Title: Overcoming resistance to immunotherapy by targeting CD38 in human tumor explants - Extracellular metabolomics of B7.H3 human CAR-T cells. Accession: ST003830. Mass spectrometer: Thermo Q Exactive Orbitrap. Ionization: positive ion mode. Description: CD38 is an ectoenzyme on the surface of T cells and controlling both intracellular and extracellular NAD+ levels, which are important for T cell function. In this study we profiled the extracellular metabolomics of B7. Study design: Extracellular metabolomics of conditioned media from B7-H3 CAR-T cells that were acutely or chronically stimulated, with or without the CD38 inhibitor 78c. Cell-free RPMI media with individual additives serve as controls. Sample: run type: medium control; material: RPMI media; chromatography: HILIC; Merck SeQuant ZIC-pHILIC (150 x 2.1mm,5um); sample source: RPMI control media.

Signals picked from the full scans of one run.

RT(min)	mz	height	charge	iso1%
9.06	309.129	5.5e7	1	13
9.06	176.092	3.5e7	-	-
9.06	118.079	7.6e6	-	-
9.06	291.119	5.5e6	1	15
9.12	297.057	4.6e7	1	9
9.12	203.053	1.8e7	1	6
9.14	391.102	3.5e7	1	13
9.14	386.146	2.0e7	1	16
9.14	390.106	8.8e6	-	-
9.14	407.076	5.9e6	1	18
9.14	385.150	5.0e6	-	-
9.14	307.026	4.9e6	-	-
9.18	84.044	2.9e7	-	-
9.18	132.102	8.6e6	-	-
9.20	146.093	4.1e7	-	-
9.20	249.108	6.0e6	-	-
9.21	169.059	4.2e7	1	5
9.21	229.118	4.1e7	1	12
9.21	151.048	6.0e6	-	-
9.29	130.054	7.1e6	-	-
9.29	177.124	4.0e6	-	-
9.31	147.077	1.6e9	1	0
9.31	148.080	8.9e7	1	2
9.31	131.053	7.4e7	1	11
9.31	171.077	3.1e7	1	9
9.33	130.050	1.4e9	1	0
9.35	84.044	7.9e7	1	5
9.35	146.081	1.5e7	1	18
9.35	148.074	1.3e7	-	-
9.35	147.083	1.2e7	-	-
9.35	147.072	9.7e6	-	-
9.35	147.069	5.8e6	-	-
9.37	101.071	2.1e7	1	6
9.37	128.071	6.8e6	-	-
9.41	126.022	4.9e6	-	-
9.46	133.061	1.7e8	1	0
9.46	87.055	1.4e7	-	-
9.46	134.064	7.6e6	1	14
9.46	250.092	4.6e6	-	-
9.48	116.034	1.1e7	1	6
9.48	268.103	4.9e6	1	12
9.50	90.055	4.9e6	1	5
9.52	155.043	1.0e7	-	-
9.52	454.111	3.8e6	1	19
9.54	423.111	7.9e6	1	17
9.56	162.076	2.0e7	-	-
9.58	309.129	3.6e7	-	-
9.58	342.140	1.7e7	-	-
9.58	132.066	8.2e6	-	-
9.58	291.119	3.9e6	-	-
9.62	227.114	4.5e7	1	9
9.62	203.114	4.1e7	1	8
9.62	104.071	4.3e6	-	-
9.64	114.091	4.3e6	-	-
9.66	309.129	3.9e7	-	-
9.66	342.140	1.7e7	-	-
9.69	162.076	4.6e7	1	7
9.69	144.066	9.3e6	1	6
9.69	180.087	6.2e6	1	7
9.69	88.039	4.0e6	1	7
9.71	156.077	8.7e7	1	6
9.71	132.102	1.7e7	1	6
9.73	106.050	1.1e8	1	3
9.73	110.071	1.2e7	1	8
9.75	212.095	5.3e7	1	7
9.75	118.061	1.4e7	1	3
9.75	76.039	1.1e7	1	3
9.75	165.088	8.1e6	-	-
9.75	305.146	4.2e6	1	12
9.77	175.072	7.9e6	1	7
9.77	88.039	7.7e6	1	4
9.79	247.140	1.4e7	1	10
9.81	242.077	7.6e7	1	10
9.83	309.129	1.4e7	1	12
9.83	291.119	7.2e6	1	13
9.83	164.074	5.7e6	1	8
9.83	342.139	5.1e6	-	-
9.85	102.055	1.6e7	1	5
9.87	136.064	5.1e6	-	-
9.89	148.061	3.7e8	1	6
9.89	84.044	1.9e7	1	5
9.89	154.074	1.7e7	-	-
9.89	184.074	8.9e6	1	6
9.90	176.103	1.0e8	1	6
9.90	159.077	8.7e7	1	7
9.90	104.107	1.3e7	-	-
9.90	198.085	9.5e6	1	8
9.90	113.071	6.2e6	1	6
10.06	134.045	5.9e7	1	5
10.06	88.039	9.8e6	1	3
10.06	220.082	8.8e6	1	10
10.06	199.044	7.3e6	1	5
10.06	116.034	4.2e6	-	-
10.08	114.091	3.8e6	-	-
10.14	277.151	3.5e7	1	11
10.15	365.106	4.1e6	-	-
10.23	310.113	6.5e6	1	14
10.27	166.071	2.7e8	1	6
10.31	276.119	3.0e7	1	10
10.31	120.066	9.6e6	1	4
10.37	291.640	5.4e6	2	24
10.37	205.082	4.1e6	1	8
10.37	114.092	3.9e6	-	-
10.37	83.060	3.9e6	1	6
10.39	176.067	4.6e6	1	5
10.42	309.129	8.2e6	-	-
10.50	171.113	4.2e6	-	-
10.52	230.066	9.7e6	-	-
10.58	263.013	1.8e7	1	6
10.60	241.031	3.3e8	1	6
10.62	309.129	1.6e8	1	12
10.62	147.077	8.3e7	1	5
10.62	130.050	7.9e7	1	5
10.62	342.140	2.1e7	-	-
10.62	291.119	2.0e7	-	-
10.62	165.087	1.1e7	-	-
10.62	310.113	9.6e6	-	-
10.62	273.108	8.4e6	-	-
10.62	295.114	7.7e6	-	-
10.62	132.066	7.5e6	1	5
10.62	249.045	6.7e6	-	-
10.62	132.077	6.2e6	-	-
10.62	277.103	5.8e6	-	-
10.62	268.103	4.5e6	-	-
10.62	231.098	4.5e6	-	-
10.62	250.092	4.2e6	-	-
10.67	260.077	4.6e6	1	11
10.71	309.129	2.4e7	1	11
10.75	314.108	3.9e6	1	11
10.77	416.861	6.7e6	1	5
10.79	128.034	7.1e6	1	5
10.92	247.140	4.0e6	1	10
10.94	212.095	3.1e7	1	7
11.06	337.189	4.1e6	1	12
11.08	319.161	1.3e7	1	14
11.10	337.172	7.4e8	1	13
11.10	441.146	9.7e6	1	17
11.12	335.156	4.8e6	1	14
11.15	146.081	4.8e6	-	-
11.17	132.102	8.1e6	-	-
11.21	175.144	2.5e7	1	8
11.31	203.150	7.1e7	1	9
11.33	233.125	2.5e7	1	8
11.37	130.098	6.3e6	1	6
11.37	156.077	5.6e6	-	-
11.46	430.099	6.1e6	1	14
11.54	177.087	7.9e6	1	7
11.54	277.103	5.3e6	1	11
11.56	147.077	1.8e7	1	6
11.56	130.050	9.0e6	-	-
11.56	309.129	5.7e6	-	-
11.56	370.074	4.5e6	1	12
11.60	442.147	6.1e6	1	22
11.62	304.162	4.8e6	1	12
11.72	205.155	6.0e6	1	10
11.78	309.166	1.9e7	1	13
11.99	123.040	3.9e6	1	5
12.13	189.160	1.1e7	1	9
12.42	132.102	3.7e6	-	-
12.50	116.071	6.8e7	1	6
12.50	133.097	6.2e7	1	5
12.50	115.087	2.1e7	1	5
12.62	101.071	7.0e6	-	-
12.74	101.071	1.1e7	1	4
12.80	161.129	2.3e7	1	7
12.99	101.071	6.6e6	-	-
13.21	132.102	6.5e6	1	6
13.29	177.087	1.8e7	1	7
13.29	156.077	4.0e6	1	7
13.45	147.113	2.8e8	-	-
13.45	155.127	1.1e7	-	-
13.45	129.102	7.5e6	-	-
13.47	131.090	9.8e6	1	7
13.49	137.104	5.9e6	-	-
13.50	147.113	3.3e8	1	0
13.50	148.116	2.2e7	1	2
13.50	212.095	1.7e7	1	7
13.52	130.086	1.8e8	1	0
13.52	155.127	1.3e7	-	-
13.52	84.081	1.2e7	1	6
13.52	131.090	1.1e7	1	6
13.52	129.102	8.9e6	1	6
13.54	358.201	3.9e6	1	16
13.56	137.104	6.9e6	-	-
13.70	132.102	4.2e6	-	-
13.74	128.071	4.5e6	-	-
13.89	116.071	8.1e6	-	-
13.99	371.212	5.7e6	-	-
14.01	175.119	1.7e9	1	7
14.01	349.231	3.6e7	-	-
14.01	116.071	1.3e7	1	5
14.01	523.343	5.7e6	1	22
14.03	219.109	8.0e6	1	11
14.03	70.065	4.0e6	-	-
14.05	175.111	1.5e7	-	-
14.06	176.116	2.4e7	-	-
14.06	130.098	1.8e7	1	6
14.06	158.093	1.7e7	-	-
14.06	177.123	6.3e6	-	-
14.06	350.235	4.0e6	-	-
